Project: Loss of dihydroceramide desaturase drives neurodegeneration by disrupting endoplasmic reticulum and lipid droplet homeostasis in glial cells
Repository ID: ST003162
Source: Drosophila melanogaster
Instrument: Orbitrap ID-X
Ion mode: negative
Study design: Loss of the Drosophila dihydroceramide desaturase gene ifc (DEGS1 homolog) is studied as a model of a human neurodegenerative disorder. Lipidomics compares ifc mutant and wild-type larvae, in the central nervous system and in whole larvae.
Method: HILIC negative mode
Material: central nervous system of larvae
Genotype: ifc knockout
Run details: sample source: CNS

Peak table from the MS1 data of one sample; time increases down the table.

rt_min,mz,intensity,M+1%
9.50,162.031,2.7e3,-
9.50,210.992,2.5e3,-
9.50,135.056,2.0e3,-
9.53,209.009,8.1e3,-
9.53,74.994,2.9e3,-
9.53,98.967,2.8e3,-
9.53,225.008,2.6e3,-
9.53,327.844,2.4e3,-
9.53,127.897,2.1e3,-
9.57,78.958,7.4e3,-
9.57,117.019,4.1e3,-
9.57,162.982,3.3e3,-
9.57,86.025,2.6e3,-
9.57,157.087,1.8e3,-
9.60,91.030,2.2e4,-
9.60,94.990,3.0e3,-
9.60,325.848,1.9e3,-
9.63,173.494,4.7e3,-
9.63,116.025,4.6e3,-
9.63,164.072,4.0e3,-
9.63,118.041,2.9e3,-
9.66,157.052,1.0e4,-
9.66,85.029,3.4e3,-
9.66,81.046,2.4e3,-
9.69,135.945,9.5e3,-
9.69,107.025,5.2e3,-
9.69,125.900,4.9e3,-
9.69,133.041,4.0e3,-
9.69,123.056,3.1e3,-
9.69,143.071,2.5e3,-
9.69,350.913,2.0e3,-
9.69,224.878,1.8e3,-
9.73,96.960,2.4e4,-
9.73,255.229,1.0e4,-
9.73,548.868,8.0e3,-
9.73,93.000,6.2e3,-
9.73,144.975,5.3e3,-
9.73,157.123,4.3e3,-
9.73,392.877,3.4e3,-
9.73,112.004,3.3e3,-
